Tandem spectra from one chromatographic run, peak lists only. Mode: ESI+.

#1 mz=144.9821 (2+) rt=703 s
m/z (Th);int
144.9821;6
121.9664;100
121.9431;16
121.9269;8
121.9157;12
121.9044;6
121.8942;9
78.0502;5
78.0415;17
78.0327;6
78.0273;12
78.0160;13
78.0054;6
62.9299;48

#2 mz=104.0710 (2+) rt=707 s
m/z (Th);int
121.9541;15
121.9451;21
121.9315;24
121.9226;29
121.8939;24
87.0446;100
86.0605;23
78.0462;16
78.0418;16
78.0349;23
78.0303;16
78.0156;19
69.0343;45
62.9299;36

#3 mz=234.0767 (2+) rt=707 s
m/z (Th);int
234.0773;93
213.4412;11
144.9932;100
121.9480;14
121.9298;9
121.9238;28
121.9053;12
121.8944;11
112.0735;21
78.0433;14
78.0377;9
78.0311;20
78.0214;10
78.0159;13

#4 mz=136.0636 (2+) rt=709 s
m/z (Th);int
136.0631;20
121.9487;5
121.9377;6
121.9310;6
121.9259;8
121.9139;7
121.8979;9
89.0555;100
78.0429;7
78.0312;7
78.0161;8
60.0576;7

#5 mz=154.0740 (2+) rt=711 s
m/z (Th);int
154.0743;5
136.0637;24
107.0658;30
89.0555;100
60.0574;10

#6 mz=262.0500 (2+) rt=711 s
m/z (Th);int
262.0506;100
244.0401;13
202.9771;55
184.9664;11
176.9615;49
121.9460;3
121.9194;4
121.8974;3
96.9956;4
86.0971;34
78.0416;3
78.0164;4
71.0737;9
60.0816;7

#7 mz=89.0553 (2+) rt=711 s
m/z (Th);int
108.5605;8
108.5525;8
89.0555;100
78.0535;5
78.0485;8
78.0404;16
78.0357;17
78.0271;15
78.0168;18
78.0122;5
78.0064;8
78.0017;4
72.6710;4
60.0574;52

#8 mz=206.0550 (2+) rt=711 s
m/z (Th);int
214.2472;4
206.0554;37
146.9818;100
121.9493;4
121.9385;5
121.9224;15
121.9014;10
86.0973;17
78.0398;11
78.0316;7
78.0261;4
78.0209;6
78.0150;5

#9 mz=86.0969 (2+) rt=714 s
m/z (Th);int
86.0971;80
78.0542;6
78.0437;5
78.0382;8
78.0327;5
78.0275;10
78.0198;12
78.0068;5
71.0737;100
69.0342;19
56.0503;18

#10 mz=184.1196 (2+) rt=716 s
m/z (Th);int
125.0000;70
121.9455;7
121.9277;6
121.9160;8
104.1074;6
98.9847;44
86.0971;100
78.0383;6
78.0290;7
78.0173;8
71.0737;20
60.0816;19

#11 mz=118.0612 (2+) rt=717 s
m/z (Th);int
121.9366;8
121.9251;10
121.9138;9
121.8973;14
118.0614;76
101.0350;62
89.0683;12
78.0422;11
78.0305;11
78.0160;12
76.0401;92
73.0405;37
72.0564;100
55.0300;16

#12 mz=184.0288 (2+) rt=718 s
m/z (Th);int
125.0001;65
104.1075;5
98.9847;41
86.0971;100
71.0738;20
60.0816;19

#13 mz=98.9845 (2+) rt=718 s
m/z (Th);int
116.9954;3
109.0379;5
109.0280;8
98.9847;100
93.7680;3
85.8248;3
82.0294;4
78.0514;8
78.0428;7
78.0372;13
78.0289;13
78.0177;15
78.0066;6
77.9949;5

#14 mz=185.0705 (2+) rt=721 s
m/z (Th);int
126.0033;28
125.0000;45
121.9475;4
121.9212;8
121.8990;6
98.9846;46
87.1003;100
78.0413;6
78.0275;4
78.0171;5
72.0770;18
71.0739;6
61.0849;11
60.0816;8

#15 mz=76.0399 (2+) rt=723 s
m/z (Th);int
83.3888;18
79.9170;18
78.0527;34
78.0447;36
78.0405;100
78.0320;27
78.0262;63
78.0157;88
78.0052;44
77.9947;27
76.0399;48
74.4068;21
55.0167;16
54.1800;26

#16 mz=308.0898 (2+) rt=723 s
m/z (Th);int
308.0909;32
233.0586;24
179.0486;97
162.0218;75
121.9468;15
121.9354;23
121.9180;42
121.8945;35
84.0451;34
78.0377;29
78.0285;21
78.0163;29
76.0222;100
58.9958;28

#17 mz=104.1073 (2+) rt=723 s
m/z (Th);int
121.9519;5
121.9415;13
121.9249;16
121.9029;11
121.8922;5
104.1075;100
78.0527;6
78.0445;5
78.0390;10
78.0302;11
78.0184;12
78.0077;6
60.0816;32
58.0660;5

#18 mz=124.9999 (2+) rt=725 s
m/z (Th);int
125.0001;79
121.9619;4
121.9374;8
121.9239;5
121.9119;6
121.8931;8
98.9847;100
78.0411;7
78.0283;6
78.0182;6
78.0122;5
78.0031;4

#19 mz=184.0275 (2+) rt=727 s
m/z (Th);int
125.0001;67
104.1076;5
98.9847;41
86.0971;100
71.0737;19
60.0816;19

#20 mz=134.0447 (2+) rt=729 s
m/z (Th);int
121.9427;28
121.9336;9
121.9260;8
121.9153;21
121.8940;24
121.8730;9
109.5769;10
88.0399;66
78.0411;29
78.0363;9
78.0270;18
78.0170;27
78.0054;15
74.0244;100

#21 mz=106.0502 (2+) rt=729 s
m/z (Th);int
121.9415;7
121.9265;11
121.9064;6
88.0401;12
78.0532;5
78.0485;5
78.0406;9
78.0363;5
78.0331;7
78.0223;4
78.0169;6
78.0068;5
64.9280;6
60.0452;100

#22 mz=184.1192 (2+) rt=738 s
m/z (Th);int
125.0000;64
121.9392;7
121.9190;8
121.8910;6
104.1075;5
98.9847;39
86.0971;100
78.0408;6
78.0153;8
71.0737;20
60.0816;19

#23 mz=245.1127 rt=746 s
m/z (Th);int
245.1132;31
121.9454;6
121.9300;5
121.9198;7
121.9011;8
78.0399;4
78.0377;5
78.0171;5
70.0659;100

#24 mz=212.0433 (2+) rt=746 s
m/z (Th);int
168.0688;36
123.0113;90
121.9434;21
121.9215;24
121.9019;17
114.0665;16
90.0920;100
90.0556;15
88.0763;33
78.0410;21
78.0186;20
72.0815;84
59.0499;16
58.0660;100

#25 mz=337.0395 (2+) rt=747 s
m/z (Th);int
337.0404;100
257.0745;18
211.6058;6
192.9873;6
167.0424;9
121.9453;9
121.9278;8
121.9166;5
121.9052;6
120.9662;4
78.0452;5
78.0361;5
78.0308;7
78.0191;9

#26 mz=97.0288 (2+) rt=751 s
m/z (Th);int
109.3637;12
109.3417;10
108.5899;9
97.0290;100
78.0543;20
78.0437;33
78.0384;18
78.0327;38
78.0271;15
78.0186;46
78.0142;15
78.0055;13
77.9960;10
69.0343;59

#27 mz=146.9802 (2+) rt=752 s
m/z (Th);int
123.9646;100
121.9647;12
121.9497;17
121.9385;13
121.9230;40
121.9010;31
121.8802;9
78.0546;12
78.0417;31
78.0330;12
78.0271;11
78.0219;16
78.0164;15
64.9280;42

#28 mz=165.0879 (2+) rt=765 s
m/z (Th);int
165.0880;21
121.9474;6
121.9370;13
121.9154;13
121.8994;14
118.0796;100
100.0562;9
89.0686;16
78.0506;8
78.0391;16
78.0333;6
78.0285;12
78.0148;7
78.0065;7

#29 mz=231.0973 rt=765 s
m/z (Th);int
231.0974;28
121.9473;6
121.9363;4
121.9244;8
121.9133;5
121.8954;10
78.0503;6
78.0388;10
78.0272;5
78.0173;10
70.0659;100

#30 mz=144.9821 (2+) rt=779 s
m/z (Th);int
144.9827;5
121.9664;100
121.9378;9
121.9220;15
121.9113;5
121.9009;10
121.8898;6
78.0473;5
78.0394;15
78.0343;7
78.0259;5
78.0147;10
78.0044;5
62.9299;42

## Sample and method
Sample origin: Mus musculus
Instrument: Thermo Q Exactive HF hybrid Orbitrap
Study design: Mouse pancreatic cancer cells were treated with the glutamine antagonist DON, its pro-drug DRP-104, or vehicle to study effects on cellular metabolism. The design compares treated and vehicle cells by untargeted HILIC LC-MS metabolomics.
Treatment: DRP-104 (sirpiglenastat, DON pro-drug)
Material: cultured cells
Sample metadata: chromatography: HILIC; SeQuant ZIC- pHILIC (150 x 2.1mm, 5um)
Project: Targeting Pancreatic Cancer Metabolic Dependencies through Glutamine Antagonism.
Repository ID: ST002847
